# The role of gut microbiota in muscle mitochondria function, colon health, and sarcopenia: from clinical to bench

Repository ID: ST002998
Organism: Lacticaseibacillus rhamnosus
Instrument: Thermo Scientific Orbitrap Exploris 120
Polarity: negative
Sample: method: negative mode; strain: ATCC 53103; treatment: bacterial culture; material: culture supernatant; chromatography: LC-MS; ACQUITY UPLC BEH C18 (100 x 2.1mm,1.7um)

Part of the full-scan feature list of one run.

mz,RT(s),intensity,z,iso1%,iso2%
229.1,14,1.8e7,-,-,-
215.1,14,6.9e6,-,-,-
263.1,14,4.8e6,-,-,-
228.1,14,4.6e6,-,-,-
245.1,14,2.5e6,-,-,-
293.2,14,2.2e6,-,-,-
265.1,15,6.4e6,1,12,-
159.0,15,1.8e6,-,-,-
187.0,16,1.2e9,1,7,1
186.0,16,3.0e8,-,-,-
325.2,16,3.5e7,1,18,-
339.2,16,2.3e7,1,23,4
115.0,16,9.3e6,-,-,-
397.1,16,3.1e6,-,-,-
114.0,16,2.6e6,-,-,-
448.2,16,1.7e6,-,-,-
311.2,16,3.7e7,1,19,-
297.1,16,1.7e7,-,-,-
231.1,16,1.0e7,-,-,-
230.1,16,2.9e6,-,-,-
165.0,17,3.5e6,-,-,-
217.1,18,1.6e7,-,-,-
127.0,18,1.1e7,1,7,-
242.2,18,6.5e6,-,-,-
223.0,18,4.1e6,-,-,-
263.1,18,4.1e6,1,12,-
216.1,18,4.0e6,-,-,-
158.1,18,2.6e7,-,-,-
239.1,18,1.0e7,1,14,-
203.0,18,3.6e6,-,-,-
83.0,18,3.5e6,-,-,-
195.1,18,3.0e6,-,-,-
417.3,18,2.9e6,-,-,-
194.0,19,6.0e6,-,-,-
249.2,19,4.1e6,-,-,-
144.0,19,3.9e6,-,-,-
182.0,19,2.6e6,-,-,-
221.0,20,1.3e8,-,-,-
111.0,20,2.3e7,1,2,-
121.0,20,7.1e6,1,5,-
278.1,20,3.4e6,-,-,-
184.1,20,3.2e6,-,-,-
244.1,20,2.9e6,-,-,-
198.1,20,2.3e6,-,-,-
237.1,20,1.8e6,-,-,-
281.2,20,1.1e8,1,19,18
299.3,20,2.9e7,-,-,-
255.2,20,2.2e7,1,19,-
279.2,20,2.2e7,1,20,-
297.2,20,1.0e7,1,22,-
157.1,20,7.6e6,-,-,-
253.2,20,6.8e6,-,-,-
228.1,20,6.6e6,1,14,-
295.3,20,5.3e6,-,-,-
293.2,20,4.5e6,1,20,-
199.2,20,3.8e6,-,-,-
315.3,20,3.3e6,-,-,-
309.3,20,2.7e6,-,-,-
227.2,20,2.7e6,-,-,-
267.2,20,2.0e6,-,-,-
174.1,20,1.7e6,1,14,9
147.0,21,3.2e6,-,-,-
225.1,22,8.6e6,1,13,-
259.1,22,2.4e7,1,16,-
222.0,22,5.9e6,-,-,-
195.0,25,2.9e6,-,-,-
281.2,26,6.3e7,1,20,18
413.3,26,1.5e7,1,27,22
279.2,26,1.5e7,1,20,-
124.0,26,4.4e6,-,-,-
165.0,26,2.1e6,-,-,-
255.2,26,1.9e7,1,17,-
181.1,26,1.8e7,1,11,-
191.1,26,1.6e7,1,9,-
387.3,26,1.0e7,-,-,-
151.0,26,6.7e6,-,-,-
253.2,26,6.4e6,-,-,-
411.3,26,5.8e6,-,-,-
227.2,26,3.9e6,-,-,-
385.3,26,2.9e6,-,-,-
107.0,26,2.2e6,-,-,-
359.2,26,1.9e6,-,-,-
277.1,26,1.8e6,-,-,-
137.0,26,1.8e6,-,-,-
154.0,26,1.6e6,-,-,-
242.1,27,1.4e7,1,12,-
199.2,27,8.6e6,-,-,-
108.0,27,7.1e6,-,-,-
198.1,27,5.1e6,-,-,-
156.0,27,4.4e6,-,-,-
429.3,27,4.0e6,1,26,-
276.1,27,2.2e6,-,-,-
262.1,27,2.0e6,-,-,-
150.1,27,2.0e6,-,-,-
83.0,27,1.8e6,-,-,-
126.0,27,1.7e6,-,-,-
228.1,28,2.1e7,1,11,15
297.2,28,1.2e7,1,18,-
184.1,28,9.0e6,1,11,-
189.0,28,4.3e6,-,-,-
171.1,28,3.6e6,-,-,-
136.0,28,2.7e6,-,-,-
197.1,28,2.6e6,-,-,-
215.1,28,2.5e6,-,-,-
94.0,28,2.1e6,-,-,-
152.0,28,1.7e6,-,-,-
211.1,28,1.6e6,-,-,-
259.1,28,1.4e8,1,16,2
299.3,28,1.2e8,1,19,2
157.1,28,4.3e7,1,10,-
225.1,28,3.7e7,1,13,-
293.2,28,2.4e7,1,17,11
268.1,28,1.6e7,1,7,-
161.0,28,1.0e7,-,-,-
129.1,28,6.9e6,-,-,-
461.3,28,5.1e6,-,-,-
95.0,28,4.6e6,-,-,-
257.1,28,4.5e6,-,-,-
519.2,28,4.4e6,1,27,-
319.2,28,3.8e6,1,20,21
285.1,28,3.2e6,-,-,-
236.1,28,2.7e6,-,-,-
179.0,28,2.3e6,-,-,-
309.1,28,1.9e6,1,23,-
289.2,28,1.9e6,1,9,18
214.1,29,4.4e6,-,-,-
241.1,29,3.1e6,-,-,-
233.0,29,3.1e6,-,-,-
275.1,29,2.7e6,-,-,-
138.0,29,2.1e6,-,-,-
170.1,29,1.9e6,-,-,-
267.1,30,6.0e6,-,-,-
175.0,30,5.3e6,-,-,-
123.0,30,3.2e6,-,-,-
217.1,30,3.1e6,1,23,-
345.1,30,3.0e6,-,-,-
327.1,30,2.0e6,-,-,-
164.0,30,1.8e6,-,-,-
180.1,30,1.7e6,-,-,-
80.9,30,3.9e6,-,-,-
78.9,30,3.6e6,-,-,-
143.1,30,3.6e6,-,-,-
127.0,30,2.9e6,-,-,-
158.2,30,2.7e6,-,-,-
213.1,30,1.6e6,-,-,-
71.0,31,5.8e6,-,-,-
194.0,31,1.9e6,-,-,-
115.0,32,5.8e6,-,-,-
209.1,32,3.1e6,-,-,-
234.1,32,6.2e6,1,16,-
190.1,32,3.8e6,-,-,-
277.1,32,3.1e6,-,-,-
242.1,32,2.4e6,-,-,-
124.0,33,5.5e7,1,7,-
153.1,33,5.4e6,-,-,-
73.0,33,4.9e6,1,4,-
133.1,33,2.8e6,1,8,-
286.1,34,3.4e6,-,-,-
200.1,34,2.3e7,1,10,12
83.0,34,1.6e7,1,4,-
313.2,34,1.4e7,-,-,-
169.1,34,1.2e7,-,-,-
221.1,34,1.1e7,1,8,-
199.1,34,7.6e6,-,-,-
163.0,34,2.7e6,-,-,-
362.1,34,2.6e6,1,14,-
195.0,35,1.5e7,-,-,-
156.1,35,9.6e6,-,-,-
203.1,35,3.3e6,-,-,-
285.1,35,2.6e6,-,-,-
183.1,35,2.0e6,-,-,-
299.0,36,1.6e7,1,11,-
232.0,36,5.4e6,-,-,-
224.1,36,5.2e6,-,-,-
269.1,36,5.1e6,1,14,-
207.1,36,4.8e6,-,-,-
311.2,36,2.4e6,1,16,-
161.0,36,4.6e7,1,7,-
325.1,36,2.2e6,1,27,-
101.0,37,4.7e7,1,4,-
315.3,37,2.9e7,1,18,5
238.1,37,2.4e7,1,12,-
313.2,37,1.5e7,1,21,-
71.0,37,1.3e7,-,-,-
89.0,37,1.3e7,1,3,-
283.1,37,9.0e6,1,13,-
119.0,37,7.8e6,-,-,-
111.0,38,1.9e7,-,-,-
230.1,38,1.5e7,1,11,-
186.1,38,1.3e7,-,-,-
257.1,38,7.9e6,1,9,-
142.1,38,6.4e6,-,-,-
85.0,38,4.8e6,-,-,-
179.1,38,2.1e6,-,-,-
87.0,38,1.7e6,-,-,-
244.0,38,1.7e6,-,-,-
165.1,38,1.4e8,-,-,-
275.1,38,6.1e6,1,18,-
115.1,38,5.4e6,-,-,-
358.2,38,2.7e6,1,19,-
